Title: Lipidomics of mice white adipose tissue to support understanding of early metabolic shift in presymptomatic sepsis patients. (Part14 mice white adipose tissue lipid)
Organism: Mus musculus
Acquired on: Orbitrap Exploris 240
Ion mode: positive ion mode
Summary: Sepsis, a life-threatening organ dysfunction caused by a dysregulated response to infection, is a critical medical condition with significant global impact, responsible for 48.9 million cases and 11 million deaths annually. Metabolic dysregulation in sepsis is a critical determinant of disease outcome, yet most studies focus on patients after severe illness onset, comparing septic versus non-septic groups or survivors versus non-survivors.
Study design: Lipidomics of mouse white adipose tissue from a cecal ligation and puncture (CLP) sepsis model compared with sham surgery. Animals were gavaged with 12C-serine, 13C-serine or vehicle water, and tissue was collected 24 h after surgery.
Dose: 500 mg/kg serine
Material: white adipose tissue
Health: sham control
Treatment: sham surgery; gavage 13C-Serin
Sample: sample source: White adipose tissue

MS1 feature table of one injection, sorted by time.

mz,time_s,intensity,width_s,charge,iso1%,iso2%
856.739,862,1.6e6,5,1,58,43
844.738,862,1.5e6,9,-,-,-
758.667,862,1.1e6,5,1,36,-
892.677,862,1.1e6,5,1,67,-
802.633,862,2.1e6,5,1,68,-
709.517,862,1.8e6,4,1,41,-
751.728,862,1.6e6,4,1,64,-
834.680,863,4.4e6,5,1,56,20
693.543,863,3.6e6,4,1,53,-
431.316,863,1.1e6,4,-,-,-
822.680,863,8.8e5,6,1,53,-
794.685,863,8.7e5,4,-,-,-
777.679,864,5.1e6,7,-,-,-
604.603,864,4.2e6,4,1,44,13
828.709,864,3.6e6,4,1,80,-
644.596,864,3.3e6,5,1,44,10
777.602,864,3.2e6,5,1,53,-
741.543,864,3.0e6,7,1,53,20
695.704,864,2.3e6,4,1,53,-
793.575,864,1.6e6,5,1,53,-
656.583,864,1.1e6,5,1,51,-
817.716,864,5.9e6,5,-,-,-
634.613,864,5.9e6,4,1,49,9
818.722,864,5.7e6,7,-,-,-
852.648,864,3.7e6,4,1,51,21
934.345,864,2.3e6,3,1,74,73
710.658,864,9.9e5,10,-,-,-
398.371,864,8.3e5,10,-,-,-
682.633,864,6.8e5,14,-,-,-
674.607,865,3.7e6,5,1,51,-
729.543,865,3.6e6,4,1,46,18
736.642,865,3.1e6,5,1,59,-
866.723,865,1.8e6,7,1,61,-
626.572,865,1.4e6,13,1,54,-
1206.294,865,8.4e5,4,1,107,-
533.493,865,8.4e5,4,1,43,-
702.603,866,3.8e6,12,1,50,-
815.617,866,2.5e6,4,1,48,22
796.646,866,1.9e6,7,1,51,-
860.675,866,1.5e6,3,1,63,-
831.590,866,1.1e6,3,1,58,34
631.529,866,7.0e5,11,1,47,-
832.679,866,4.6e6,5,1,55,-
1410.415,866,3.3e6,5,1,114,-
852.707,866,1.6e6,9,-,-,-
1056.276,866,1.6e6,4,1,102,74
1409.410,866,1.5e6,5,-,-,-
707.560,866,1.1e6,11,1,53,-
1389.312,866,1.0e6,4,1,128,-
706.633,867,3.8e6,10,1,50,-
1070.328,867,3.1e6,4,1,103,97
1396.410,867,2.8e6,3,1,107,-
699.533,867,2.5e6,7,1,47,20
802.670,867,2.4e6,3,1,44,-
423.383,867,1.6e6,7,1,31,-
489.431,867,1.1e6,5,1,37,-
1370.165,867,7.5e5,3,-,-,-
449.363,867,6.9e5,4,-,-,-
744.687,867,6.9e5,4,1,49,-
694.635,868,2.9e6,10,1,52,-
397.368,868,2.3e6,10,-,-,-
673.517,868,2.0e6,9,1,47,19
519.477,868,1.7e6,5,1,39,-
908.711,868,9.9e5,7,1,58,-
778.692,868,6.4e6,5,1,51,-
783.647,868,3.4e6,5,-,-,-
720.650,868,3.3e6,8,1,48,-
896.710,868,2.1e6,4,1,47,12
806.724,868,1.4e6,12,-,-,-
853.710,868,8.9e5,9,-,-,-
858.696,869,5.9e6,5,1,49,13
714.604,869,3.1e6,5,1,53,-
613.571,869,2.2e6,3,1,64,24
669.542,869,1.5e6,6,1,41,-
812.665,869,1.3e6,6,-,-,-
719.560,869,1.0e6,5,1,53,-
630.595,870,1.3e6,3,1,45,-
809.663,870,1.2e6,4,-,-,-
828.647,870,1.2e6,4,1,60,-
803.617,870,3.9e6,5,1,49,18
854.723,870,3.7e6,5,1,58,-
819.591,870,1.6e6,5,1,57,23
612.557,871,9.0e5,5,-,-,-
834.661,871,7.1e5,3,1,50,-
734.629,872,6.0e6,6,1,53,-
739.585,872,1.7e6,6,1,43,-
690.603,872,4.9e6,5,1,48,-
763.585,872,3.8e6,3,1,50,-
545.493,872,2.2e6,4,1,39,-
779.559,872,1.4e6,3,1,51,-
695.559,872,1.4e6,5,1,46,-
638.572,873,5.5e6,5,1,43,-
650.644,873,3.8e6,4,1,55,17
643.528,873,2.7e6,4,1,36,-
906.259,873,2.3e6,4,1,87,70
381.300,873,1.2e6,4,-,-,-
672.626,873,1.0e6,3,1,48,-
659.502,873,8.8e5,5,1,38,-
755.558,873,7.5e5,6,1,52,-
709.575,874,4.7e6,6,1,44,14
781.631,874,2.8e6,4,1,53,-
725.547,874,1.3e6,5,1,56,-
837.700,874,1.0e6,3,-,-,-
822.660,874,8.6e5,5,1,49,-
960.742,874,8.0e5,5,1,68,25
840.708,874,3.8e6,6,1,58,-
760.681,874,3.2e6,5,1,54,11
789.603,874,2.7e6,5,1,45,-
746.666,874,2.1e6,9,1,52,-
732.650,874,1.9e6,10,1,54,-
646.611,874,1.2e6,3,1,40,-
805.575,874,9.7e5,5,1,62,-
827.695,874,8.9e5,12,-,-,-
697.718,874,7.8e5,3,1,47,-
1322.322,874,7.4e5,13,1,119,-
834.753,875,6.1e6,7,1,50,17
624.629,875,4.6e6,4,1,45,11
1244.436,875,4.2e6,4,1,120,-
859.758,875,4.2e6,3,-,-,-
783.646,875,3.8e6,7,-,-,-
807.647,875,2.9e6,4,1,65,-
820.740,875,2.2e6,4,1,51,-
1230.403,875,1.7e6,3,1,98,67
702.638,875,1.4e6,5,1,47,-
799.620,875,1.1e6,4,1,58,19
1229.401,875,8.7e5,3,-,-,-
694.671,876,5.8e6,5,1,54,9
680.655,876,5.5e6,4,1,42,12
806.723,876,2.2e6,5,1,57,-
313.274,876,9.9e5,4,-,-,-
922.726,876,8.5e5,5,-,-,-
1216.401,876,7.6e5,3,1,109,102
986.757,876,2.8e6,5,1,64,29
780.703,876,2.4e6,8,1,34,-
716.653,876,1.7e6,4,1,52,-
740.619,876,1.7e6,8,1,62,-
570.525,876,6.9e5,3,1,32,-
654.640,877,2.4e6,4,1,43,-
1206.303,877,1.3e6,5,1,108,103
1262.366,877,1.1e6,4,1,87,82
1204.314,877,8.5e5,3,1,87,-
662.645,877,8.1e5,3,1,54,-
650.609,877,7.8e5,5,-,-,-
692.656,878,2.1e6,4,1,42,-
668.653,878,1.4e6,7,1,46,-
676.623,878,8.8e5,5,1,40,-
674.644,878,7.7e5,3,1,61,-
666.603,878,5.6e6,6,1,43,13
671.559,878,1.8e6,9,1,43,-
752.676,878,1.5e6,4,1,66,-
757.631,878,7.6e5,5,-,-,-
781.632,879,5.6e6,4,1,48,-
810.661,879,2.5e6,5,1,59,-
797.606,879,1.2e6,4,1,59,-
503.482,879,1.1e6,4,1,36,-
520.509,879,9.8e5,5,1,37,-
603.571,879,9.4e5,4,-,-,-
676.661,879,7.2e5,7,1,63,-
666.640,880,6.4e6,4,1,45,-
648.630,880,3.6e6,4,1,41,-
618.618,880,2.8e6,4,1,44,14
658.611,880,2.7e6,4,1,46,12
709.719,880,1.6e6,5,1,49,-
728.622,880,7.7e5,10,1,63,-
804.703,880,5.0e6,9,1,39,-
1498.465,880,3.6e6,4,1,117,-
688.622,880,2.9e6,4,1,45,-
1484.434,880,1.8e6,5,1,134,-
614.572,880,1.6e6,5,1,45,-
720.613,880,1.5e6,4,1,48,-
1470.431,880,1.4e6,4,1,110,-
868.677,880,1.4e6,5,1,49,-
898.726,880,1.1e6,9,1,58,-
1483.429,880,8.0e5,5,-,-,-
866.721,880,7.2e5,6,1,69,-
692.619,881,6.4e6,10,1,47,-
807.647,881,6.0e6,3,1,54,18
844.734,881,4.5e6,9,1,39,-
823.622,881,1.6e6,4,1,55,22
619.528,881,1.1e6,5,1,45,-
662.623,882,1.1e6,4,1,56,-
697.575,882,2.6e6,9,1,49,-
706.671,882,7.7e5,5,-,-,-
894.693,883,2.8e6,5,1,53,-
640.588,883,2.6e6,5,1,47,-
740.677,883,1.3e6,4,1,43,-
645.544,883,1.1e6,8,1,52,-
713.548,883,8.7e5,5,1,48,-
745.629,883,7.6e5,3,-,-,-
868.739,884,3.2e6,5,1,58,25
817.633,884,3.2e6,4,1,51,17
840.708,884,2.0e6,7,-,-,-
833.606,884,1.4e6,4,1,68,-
696.649,884,8.1e5,6,1,53,-
796.739,884,7.8e5,5,1,55,34
683.559,884,3.7e6,4,1,43,-
720.650,884,2.3e6,7,1,48,-
1144.346,884,2.0e6,3,1,102,109
699.533,884,1.2e6,5,1,45,-
750.657,885,5.8e6,5,1,46,-
